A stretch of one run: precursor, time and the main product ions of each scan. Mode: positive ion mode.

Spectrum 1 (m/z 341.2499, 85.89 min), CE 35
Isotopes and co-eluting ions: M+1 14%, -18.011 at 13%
m/e	relative abundance
247.235	9
323.319	100

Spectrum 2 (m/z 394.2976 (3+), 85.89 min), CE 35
m/e	relative abundance
259.202	39
261.424	36
283.202	36
324.251	38
341.251	49
354.066	38
359.255	32
376.445	80
377.364	100
385.437	33

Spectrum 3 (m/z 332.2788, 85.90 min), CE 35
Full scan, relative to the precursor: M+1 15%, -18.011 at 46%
m/e	relative abundance
138.972	63
168.973	31
211.109	74
237.186	62
238.909	87
241.096	68
268.289	48
284.120	30
288.244	38
313.823	100

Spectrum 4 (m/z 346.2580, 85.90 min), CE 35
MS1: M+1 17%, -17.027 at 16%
m/e	relative abundance
169.140	62
222.966	19
229.235	21
235.258	38
275.324	62
279.194	68
293.315	24
300.186	21
328.301	100
329.258	47

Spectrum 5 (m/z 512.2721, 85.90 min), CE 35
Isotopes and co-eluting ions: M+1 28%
m/e	relative abundance
310.835	26
399.137	18
448.478	88
477.383	100
495.353	13
503.353	17

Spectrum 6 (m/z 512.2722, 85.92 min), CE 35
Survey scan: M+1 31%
m/e	relative abundance
315.164	10
333.313	26
405.202	26
412.808	9
462.975	12
493.404	17
494.354	100

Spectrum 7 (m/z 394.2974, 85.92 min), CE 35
m/e	relative abundance
219.229	20
229.275	45
282.899	72
299.074	68
304.317	100
341.009	81
352.128	47

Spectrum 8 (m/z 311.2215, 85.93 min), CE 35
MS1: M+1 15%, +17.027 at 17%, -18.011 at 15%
m/e	relative abundance
253.087	7
275.304	10
293.137	100

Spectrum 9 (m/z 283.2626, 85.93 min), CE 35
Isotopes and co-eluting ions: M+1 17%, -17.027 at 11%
m/e	relative abundance
101.011	8
124.970	5
149.153	8
157.036	7
177.148	5
182.820	7
225.168	16
241.221	5
247.244	34
265.242	100

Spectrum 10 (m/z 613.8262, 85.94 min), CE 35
m/e	relative abundance
360.714	29
425.078	27
441.384	25
528.481	30
556.480	26
569.199	25
571.907	39
577.550	29
592.185	30
596.150	100

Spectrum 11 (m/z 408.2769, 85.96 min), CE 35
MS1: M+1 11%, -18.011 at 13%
m/e	relative abundance
199.143	29
209.174	22
265.246	93
282.196	28
337.082	29
341.269	52
360.230	34
367.211	24
390.248	100
391.093	73

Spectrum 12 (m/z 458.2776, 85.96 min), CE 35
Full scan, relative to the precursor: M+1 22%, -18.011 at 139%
m/e	relative abundance
253.153	16
371.104	25
373.286	17
391.093	19
409.458	21
412.069	48
414.450	21
417.308	28
439.660	19
440.388	100

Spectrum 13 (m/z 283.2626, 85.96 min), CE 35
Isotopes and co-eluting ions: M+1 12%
m/e	relative abundance
95.052	10
100.992	8
134.988	9
137.048	6
168.978	5
177.095	6
183.022	5
224.998	6
247.155	41
265.206	100

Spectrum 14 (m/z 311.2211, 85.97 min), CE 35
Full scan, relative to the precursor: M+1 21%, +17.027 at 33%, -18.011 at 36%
m/e	relative abundance
180.927	8
211.146	9
275.072	20
293.192	100
294.345	5

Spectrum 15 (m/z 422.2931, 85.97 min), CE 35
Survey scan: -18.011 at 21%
m/e	relative abundance
183.019	19
245.260	17
265.087	32
275.232	14
355.251	100
357.207	61
369.129	44
376.072	19
404.141	51
405.137	19

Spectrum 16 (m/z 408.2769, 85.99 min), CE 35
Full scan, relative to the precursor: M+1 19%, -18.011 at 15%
m/e	relative abundance
240.291	9
301.315	13
323.314	8
341.234	40
355.260	10
367.037	12
372.452	14
389.711	13
390.452	100
391.249	24

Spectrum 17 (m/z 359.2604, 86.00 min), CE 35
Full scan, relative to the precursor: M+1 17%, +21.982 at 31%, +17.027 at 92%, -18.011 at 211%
m/e	relative abundance
109.066	4
203.851	11
341.313	100

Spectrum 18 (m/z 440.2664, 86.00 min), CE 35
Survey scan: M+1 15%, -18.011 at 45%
m/e	relative abundance
190.998	12
236.773	23
293.169	14
352.944	37
386.805	26
394.038	12
405.025	35
422.170	100
423.219	24
430.698	14

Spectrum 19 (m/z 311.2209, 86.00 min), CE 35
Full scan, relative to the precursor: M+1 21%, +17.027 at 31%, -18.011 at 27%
m/e	relative abundance
253.095	11
275.204	9
293.228	100

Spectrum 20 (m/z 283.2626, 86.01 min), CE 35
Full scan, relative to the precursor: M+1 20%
m/e	relative abundance
101.023	6
109.011	7
135.122	10
151.040	6
155.033	6
165.073	6
225.160	12
241.166	6
247.158	36
265.184	100

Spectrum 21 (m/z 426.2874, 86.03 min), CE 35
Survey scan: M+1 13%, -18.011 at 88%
m/e	relative abundance
175.195	24
190.212	14
241.019	15
264.182	20
269.862	21
332.197	60
365.344	15
382.260	8
398.407	27
408.062	100

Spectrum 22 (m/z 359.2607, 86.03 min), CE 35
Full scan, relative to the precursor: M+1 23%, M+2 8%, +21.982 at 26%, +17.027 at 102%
m/e	relative abundance
120.878	5
191.035	5
251.267	14
265.236	10
290.976	6
341.198	100

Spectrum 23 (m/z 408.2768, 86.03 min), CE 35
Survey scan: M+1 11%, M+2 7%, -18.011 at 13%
m/e	relative abundance
145.002	10
187.145	16
225.229	12
315.722	11
341.294	23
359.030	15
367.223	12
372.827	16
390.440	100
391.348	21

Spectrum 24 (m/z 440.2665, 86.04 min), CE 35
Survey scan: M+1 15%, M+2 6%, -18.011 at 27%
m/e	relative abundance
173.126	16
212.916	19
277.243	33
346.166	16
353.341	15
357.069	19
384.984	12
404.724	19
421.500	59
422.338	100

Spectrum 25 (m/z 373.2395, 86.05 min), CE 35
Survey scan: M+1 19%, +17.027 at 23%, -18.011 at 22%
m/e	relative abundance
163.157	11
174.136	11
243.043	7
276.972	5
281.025	21
310.142	14
336.838	6
339.741	13
355.185	100
355.971	10

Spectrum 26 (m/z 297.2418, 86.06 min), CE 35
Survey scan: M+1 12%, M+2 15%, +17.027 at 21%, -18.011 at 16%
m/e	relative abundance
197.092	6
237.230	10
239.049	10
261.181	7
279.226	100

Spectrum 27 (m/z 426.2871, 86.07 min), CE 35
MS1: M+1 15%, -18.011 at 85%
m/e	relative abundance
209.027	21
280.285	10
281.200	10
363.696	23
377.453	15
379.318	9
384.861	17
406.053	26
408.154	100
409.161	10

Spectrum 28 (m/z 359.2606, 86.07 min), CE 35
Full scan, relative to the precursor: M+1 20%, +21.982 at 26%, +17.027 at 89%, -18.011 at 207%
m/e	relative abundance
251.299	26
265.259	16
341.322	100

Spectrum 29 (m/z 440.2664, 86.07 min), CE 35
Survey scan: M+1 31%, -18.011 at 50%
m/e	relative abundance
353.286	28
362.231	23
386.958	25
399.266	25
403.950	24
405.104	17
421.430	22
422.274	100
423.107	47
425.385	16

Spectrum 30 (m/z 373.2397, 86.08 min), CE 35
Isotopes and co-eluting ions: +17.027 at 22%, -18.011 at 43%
m/e	relative abundance
147.019	10
173.088	6
214.898	6
253.151	5
265.311	13
281.086	9
355.290	100
363.941	6

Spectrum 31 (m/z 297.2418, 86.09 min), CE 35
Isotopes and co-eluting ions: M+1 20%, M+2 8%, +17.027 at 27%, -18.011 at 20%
m/e	relative abundance
109.051	5
197.150	6
227.287	5
239.278	13
253.197	4
279.268	100

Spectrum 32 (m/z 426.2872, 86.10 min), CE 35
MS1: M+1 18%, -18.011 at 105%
m/e	relative abundance
194.980	6
241.299	7
281.345	5
314.084	5
356.428	8
382.095	6
386.202	8
391.108	11
398.046	10
408.222	100

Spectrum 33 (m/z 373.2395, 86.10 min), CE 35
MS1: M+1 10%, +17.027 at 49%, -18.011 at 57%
m/e	relative abundance
172.983	5
185.025	6
242.772	5
261.122	5
279.293	13
281.354	18
307.669	6
337.189	13
338.305	8
355.282	100

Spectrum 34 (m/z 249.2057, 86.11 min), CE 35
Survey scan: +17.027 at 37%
m/e	relative abundance
172.951	100
228.826	7
230.896	8

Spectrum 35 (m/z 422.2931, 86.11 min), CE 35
m/e	relative abundance
133.008	42
203.190	75
213.074	39
231.287	61
244.730	57
325.130	77
355.439	78
357.409	100
372.984	55
404.356	65

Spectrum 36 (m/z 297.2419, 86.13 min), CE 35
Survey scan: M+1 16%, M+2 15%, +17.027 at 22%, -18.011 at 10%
m/e	relative abundance
183.008	4
197.018	10
237.122	6
239.179	13
261.206	6
279.222	100

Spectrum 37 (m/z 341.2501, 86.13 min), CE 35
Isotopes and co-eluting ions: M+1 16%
m/e	relative abundance
307.327	4
325.299	100

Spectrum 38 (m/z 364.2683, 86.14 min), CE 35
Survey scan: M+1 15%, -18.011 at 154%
m/e	relative abundance
108.920	54
123.063	40
134.957	46
190.985	52
218.870	35
247.022	34
251.214	39
327.995	40
346.215	80
347.251	100

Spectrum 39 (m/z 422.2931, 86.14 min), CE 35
m/e	relative abundance
195.024	19
223.064	17
223.757	19
263.225	79
265.253	100
337.079	35
355.147	27
387.125	19
390.686	49
404.282	97

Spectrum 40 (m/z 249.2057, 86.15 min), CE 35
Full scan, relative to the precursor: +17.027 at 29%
m/e	relative abundance
117.090	6
172.832	100
174.910	10
231.048	7

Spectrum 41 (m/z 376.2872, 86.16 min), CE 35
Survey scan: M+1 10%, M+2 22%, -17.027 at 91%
m/e	relative abundance
280.301	5
282.052	6
313.372	10
341.329	100
351.720	5
358.411	60
359.158	25

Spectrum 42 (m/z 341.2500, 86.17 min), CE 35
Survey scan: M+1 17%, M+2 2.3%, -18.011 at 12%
m/e	relative abundance
247.222	5
301.322	4
307.348	4
325.300	100

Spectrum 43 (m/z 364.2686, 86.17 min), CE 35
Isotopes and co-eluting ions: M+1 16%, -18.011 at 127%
m/e	relative abundance
162.918	52
169.188	48
181.206	47
221.282	100
257.731	73
315.197	55
323.069	64
333.194	59
347.220	72
348.051	55

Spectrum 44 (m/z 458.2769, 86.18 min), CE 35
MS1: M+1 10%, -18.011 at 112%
m/e	relative abundance
192.919	11
368.198	20
371.271	11
391.257	15
412.241	59
422.988	15
426.980	17
436.391	14
440.246	100
441.178	17

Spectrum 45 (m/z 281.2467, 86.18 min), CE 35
m/e	relative abundance
110.976	26
136.981	25
140.965	31
183.163	11
193.015	22
197.115	12
237.138	21
245.205	100
250.194	9
263.155	62

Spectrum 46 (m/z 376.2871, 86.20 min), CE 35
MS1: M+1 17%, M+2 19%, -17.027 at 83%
m/e	relative abundance
179.083	4
282.035	6
298.916	6
323.241	13
326.309	7
327.322	12
341.274	100
349.773	8
358.352	43
359.172	37

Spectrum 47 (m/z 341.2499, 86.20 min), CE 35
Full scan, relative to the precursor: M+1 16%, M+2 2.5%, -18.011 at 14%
m/e	relative abundance
307.289	4
325.253	100

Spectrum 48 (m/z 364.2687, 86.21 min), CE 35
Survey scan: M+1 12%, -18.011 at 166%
m/e	relative abundance
126.950	45
149.028	29
247.967	33
277.132	35
318.079	68
320.160	43
328.667	40
346.167	100
347.140	72
355.713	34

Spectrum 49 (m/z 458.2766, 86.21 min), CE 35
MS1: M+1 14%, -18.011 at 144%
m/e	relative abundance
188.923	35
203.129	27
306.098	25
319.185	27
382.908	6
384.155	29
415.441	29
430.233	15
440.269	100
441.218	8

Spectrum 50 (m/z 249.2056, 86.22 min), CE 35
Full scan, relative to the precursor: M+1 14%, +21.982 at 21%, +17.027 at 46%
m/e	relative abundance
114.857	23
172.971	100
193.074	5

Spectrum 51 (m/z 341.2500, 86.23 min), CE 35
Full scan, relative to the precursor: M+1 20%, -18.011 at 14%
m/e	relative abundance
120.984	4
247.280	10
323.268	100

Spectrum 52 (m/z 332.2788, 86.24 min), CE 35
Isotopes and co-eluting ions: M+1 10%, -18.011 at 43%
m/e	relative abundance
141.165	32
148.977	18
227.214	30
233.107	29
279.275	100
283.054	33
297.320	43
301.124	27
313.837	20
315.209	19

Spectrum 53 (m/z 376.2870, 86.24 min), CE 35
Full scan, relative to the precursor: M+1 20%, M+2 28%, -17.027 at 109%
m/e	relative abundance
235.128	6
258.199	5
280.979	5
291.239	5
330.232	6
332.327	6
335.110	7
341.276	100
355.218	8
359.182	16

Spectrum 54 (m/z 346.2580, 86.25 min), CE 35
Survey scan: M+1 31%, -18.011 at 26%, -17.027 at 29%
m/e	relative abundance
160.943	14
183.086	36
193.099	16
251.206	27
253.162	35
279.103	36
279.725	18
297.226	17
328.137	100
329.075	31

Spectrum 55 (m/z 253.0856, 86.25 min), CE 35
m/e	relative abundance
94.869	54
121.096	10
150.881	31
174.996	9
197.185	18
207.220	17
211.162	52
217.038	43
231.910	14
235.162	100

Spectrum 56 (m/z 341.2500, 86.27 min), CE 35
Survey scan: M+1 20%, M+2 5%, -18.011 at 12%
m/e	relative abundance
245.225	6
247.238	11
323.291	100

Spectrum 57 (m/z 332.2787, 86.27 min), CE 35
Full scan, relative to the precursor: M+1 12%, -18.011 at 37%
m/e	relative abundance
120.948	37
209.194	79
227.199	41
238.070	100
251.116	41
265.102	65
296.805	45
305.064	43
309.337	87
315.273	89

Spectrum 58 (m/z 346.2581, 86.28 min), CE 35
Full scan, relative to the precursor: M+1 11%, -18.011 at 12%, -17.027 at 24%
m/e	relative abundance
169.055	30
177.071	35
222.852	15
225.181	21
261.315	17
279.115	77
293.188	47
311.106	66
328.299	100
329.308	23

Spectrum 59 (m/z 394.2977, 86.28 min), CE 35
m/e	relative abundance
171.151	16
197.922	25
213.048	18
340.709	12
341.415	100
344.129	13
345.089	9
351.849	49
359.112	44
376.213	70

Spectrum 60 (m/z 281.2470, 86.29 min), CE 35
m/e	relative abundance
126.913	9
133.043	9
147.001	8
163.086	8
175.029	15
189.044	12
205.171	16
245.281	99
263.291	100
264.333	11

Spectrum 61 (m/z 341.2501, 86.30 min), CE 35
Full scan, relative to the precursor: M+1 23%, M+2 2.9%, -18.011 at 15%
m/e	relative abundance
121.032	5
247.280	8
299.280	4
323.345	100

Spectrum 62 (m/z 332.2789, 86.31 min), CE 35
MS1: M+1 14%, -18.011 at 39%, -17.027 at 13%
m/e	relative abundance
183.074	14
195.046	14
197.153	12
261.264	21
279.225	100
290.982	33
292.097	19
308.869	17
314.085	28
315.087	38

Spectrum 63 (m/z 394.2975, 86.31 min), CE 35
m/e	relative abundance
179.130	9
207.990	24
293.352	13
327.030	19
330.187	9
341.240	10
348.208	8
363.226	12
376.387	100

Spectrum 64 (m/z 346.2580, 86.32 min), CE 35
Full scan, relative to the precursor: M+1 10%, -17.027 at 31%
m/e	relative abundance
196.990	43
216.917	42
253.229	54
279.155	58
293.175	59
310.263	74
311.235	47
315.156	41
328.276	100
329.210	65

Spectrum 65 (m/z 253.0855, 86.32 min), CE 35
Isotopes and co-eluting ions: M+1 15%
m/e	relative abundance
82.978	6
147.079	6
151.091	57
155.122	18
175.099	6
183.122	12
211.135	9
217.105	13
225.249	16
235.077	100

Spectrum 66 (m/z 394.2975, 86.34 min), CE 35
m/e	relative abundance
157.119	36
200.799	63
313.352	26
339.957	15
341.207	100
353.032	20
358.767	78
362.777	30
376.265	18

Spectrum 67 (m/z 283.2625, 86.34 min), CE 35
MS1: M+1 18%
m/e	relative abundance
97.016	8
121.001	7
134.913	12
149.045	21
169.113	8
225.056	24
227.178	10
239.021	10
247.225	56
265.153	100

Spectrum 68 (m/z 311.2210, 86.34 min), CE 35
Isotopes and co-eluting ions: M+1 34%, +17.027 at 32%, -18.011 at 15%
m/e	relative abundance
211.240	5
253.106	5
275.178	25
293.194	100

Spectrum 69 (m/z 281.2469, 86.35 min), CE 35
m/e	relative abundance
121.029	11
149.173	7
156.894	8
160.918	6
162.960	8
189.141	9
203.147	7
239.140	14
245.288	62
263.230	100

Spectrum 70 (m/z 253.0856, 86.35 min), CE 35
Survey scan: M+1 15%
m/e	relative abundance
150.941	53
165.198	8
193.238	20
195.167	6
197.031	14
199.172	12
217.057	43
235.254	100
238.149	9
241.242	15

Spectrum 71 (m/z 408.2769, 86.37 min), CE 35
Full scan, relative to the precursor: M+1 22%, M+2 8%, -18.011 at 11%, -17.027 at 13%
m/e	relative abundance
156.827	16
259.087	14
296.298	24
319.346	18
341.350	100
342.306	21
362.152	10
391.385	13

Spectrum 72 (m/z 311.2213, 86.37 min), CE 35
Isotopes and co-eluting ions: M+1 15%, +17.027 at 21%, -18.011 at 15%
m/e	relative abundance
184.926	5
275.335	12
293.259	100

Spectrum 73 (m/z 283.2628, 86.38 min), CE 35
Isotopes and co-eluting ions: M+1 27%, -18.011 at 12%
m/e	relative abundance
96.985	4
120.990	5
135.012	10
149.136	4
155.101	5
182.966	8
191.186	4
224.974	8
247.274	38
265.224	100

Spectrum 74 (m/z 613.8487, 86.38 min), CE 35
m/e	relative abundance
257.163	20
267.228	14
314.192	25
462.288	19
466.846	30
479.047	30
546.025	13
578.164	24
595.325	24
596.232	100

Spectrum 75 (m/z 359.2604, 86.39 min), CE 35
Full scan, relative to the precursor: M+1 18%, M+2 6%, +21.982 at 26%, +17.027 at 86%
m/e	relative abundance
248.133	7
251.304	12
265.041	8
266.270	10
275.236	10
306.961	9
311.034	15
324.849	21
341.241	23
342.301	100

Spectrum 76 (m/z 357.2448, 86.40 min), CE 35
m/e	relative abundance
187.057	5
251.260	12
265.130	13
341.343	100

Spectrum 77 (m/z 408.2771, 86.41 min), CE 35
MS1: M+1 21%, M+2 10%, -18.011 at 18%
m/e	relative abundance
130.972	20
265.221	17
341.256	46
359.179	16
367.142	31
372.867	47
380.296	14
387.681	32
390.182	36
390.836	100

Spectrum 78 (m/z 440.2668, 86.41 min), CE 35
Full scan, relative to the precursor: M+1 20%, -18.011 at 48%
m/e	relative abundance
175.126	24
189.085	43
213.215	22
272.330	22
312.353	31
380.449	32
382.411	24
411.717	48
421.695	38
422.317	100

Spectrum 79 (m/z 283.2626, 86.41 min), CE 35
m/e	relative abundance
100.892	9
109.006	15
134.982	5
141.110	9
152.951	6
209.160	6
225.018	22
239.273	8
247.151	48
265.227	100

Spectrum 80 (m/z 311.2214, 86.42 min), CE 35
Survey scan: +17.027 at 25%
m/e	relative abundance
211.122	5
252.981	10
275.200	11
293.193	100

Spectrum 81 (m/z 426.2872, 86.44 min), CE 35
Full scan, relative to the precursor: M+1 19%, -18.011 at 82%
m/e	relative abundance
266.009	18
339.377	13
341.250	13
357.431	42
364.202	18
390.054	26
390.940	22
408.248	100
409.484	18
411.166	31

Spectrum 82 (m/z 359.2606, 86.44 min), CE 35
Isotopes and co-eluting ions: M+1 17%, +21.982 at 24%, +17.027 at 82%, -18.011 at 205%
m/e	relative abundance
201.098	6
247.290	6
251.251	19
265.204	9
341.218	100

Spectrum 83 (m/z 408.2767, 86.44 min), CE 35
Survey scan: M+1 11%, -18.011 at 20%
m/e	relative abundance
134.930	29
253.181	48
265.179	50
341.297	58
359.234	50
362.031	26
367.224	32
377.050	31
390.257	100
391.040	60

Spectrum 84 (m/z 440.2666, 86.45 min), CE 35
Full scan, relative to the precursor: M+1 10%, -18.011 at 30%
m/e	relative abundance
155.095	11
184.955	25
206.984	23
216.940	34
294.784	19
339.317	70
352.346	10
365.841	28
369.376	29
422.352	100

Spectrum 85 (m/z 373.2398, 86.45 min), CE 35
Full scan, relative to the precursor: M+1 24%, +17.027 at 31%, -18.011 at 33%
m/e	relative abundance
173.155	26
227.114	5
233.126	6
259.072	5
265.141	13
279.230	9
281.230	46
331.902	10
337.302	4
355.307	100

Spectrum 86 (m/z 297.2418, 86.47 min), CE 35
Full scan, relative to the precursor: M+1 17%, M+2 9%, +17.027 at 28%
m/e	relative abundance
237.285	4
239.037	13
256.859	4
279.179	100

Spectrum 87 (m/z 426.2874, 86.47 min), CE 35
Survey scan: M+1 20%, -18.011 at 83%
m/e	relative abundance
225.167	12
245.300	17
282.182	18
284.870	22
331.857	14
339.249	23
341.050	38
357.406	29
385.304	25
408.344	100

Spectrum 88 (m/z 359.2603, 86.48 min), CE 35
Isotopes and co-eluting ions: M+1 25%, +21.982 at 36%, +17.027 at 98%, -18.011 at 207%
m/e	relative abundance
251.306	39
265.221	25
315.257	4
341.276	100

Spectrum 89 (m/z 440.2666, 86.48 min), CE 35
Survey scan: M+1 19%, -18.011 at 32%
m/e	relative abundance
154.954	15
169.128	14
181.170	17
257.196	12
351.370	12
387.293	15
403.930	18
404.902	31
421.780	100
422.381	91

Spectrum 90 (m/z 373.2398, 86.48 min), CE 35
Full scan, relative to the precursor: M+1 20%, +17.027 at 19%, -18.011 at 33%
m/e	relative abundance
156.936	11
172.981	8
233.097	12
239.068	17
251.311	10
271.194	18
273.213	8
315.392	13
320.176	13
355.232	100

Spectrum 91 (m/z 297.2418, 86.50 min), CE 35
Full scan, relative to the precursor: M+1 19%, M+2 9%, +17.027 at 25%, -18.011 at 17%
m/e	relative abundance
196.928	5
239.080	9
261.250	5
279.181	100

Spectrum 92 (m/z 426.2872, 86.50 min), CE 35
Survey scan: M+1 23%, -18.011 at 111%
m/e	relative abundance
239.237	9
264.064	10
265.139	9
280.944	15
330.176	8
390.836	13
395.180	7
403.347	10
408.038	100
409.209	21

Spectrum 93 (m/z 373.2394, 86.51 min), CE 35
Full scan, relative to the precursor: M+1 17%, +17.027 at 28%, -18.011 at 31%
m/e	relative abundance
173.118	9
202.869	7
242.900	7
279.318	21
281.304	18
311.339	8
328.667	19
337.164	15
355.171	100
356.189	9

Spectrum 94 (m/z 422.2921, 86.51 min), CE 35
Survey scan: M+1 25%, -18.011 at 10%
m/e	relative abundance
254.960	24
256.815	34
264.933	34
279.345	39
355.287	72
357.293	39
373.296	91
394.445	24
404.255	79
405.089	100

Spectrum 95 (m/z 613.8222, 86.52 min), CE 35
m/e	relative abundance
192.998	26
325.354	16
377.313	15
448.230	23
481.339	27
500.400	12
511.551	13
567.285	34
595.475	100
596.353	44

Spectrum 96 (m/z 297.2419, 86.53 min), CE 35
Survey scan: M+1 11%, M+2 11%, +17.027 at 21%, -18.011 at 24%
m/e	relative abundance
197.022	6
221.244	4
225.213	5
239.142	21
279.153	100

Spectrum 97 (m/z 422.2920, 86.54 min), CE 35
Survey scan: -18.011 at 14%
m/e	relative abundance
201.078	20
213.087	29
251.312	33
280.177	36
311.145	28
322.890	30
355.417	100
373.253	35
387.285	55
403.854	93

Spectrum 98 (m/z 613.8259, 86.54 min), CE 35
m/e	relative abundance
270.282	38
356.137	20
435.087	66
509.516	100
526.796	29
527.966	24
595.246	86
596.466	73

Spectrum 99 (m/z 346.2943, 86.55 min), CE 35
m/e	relative abundance
151.100	24
209.186	42
275.224	52
293.157	33
297.106	26
310.191	44
311.007	44
315.186	31
328.185	100
329.103	77

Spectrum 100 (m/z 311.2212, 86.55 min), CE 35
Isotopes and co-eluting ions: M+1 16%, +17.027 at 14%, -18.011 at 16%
m/e	relative abundance
173.199	4
183.007	6
211.183	7
295.192	100
295.919	8

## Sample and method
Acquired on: LTQ-FT (Thermo Fisher Scientific)
This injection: blank injection
Project: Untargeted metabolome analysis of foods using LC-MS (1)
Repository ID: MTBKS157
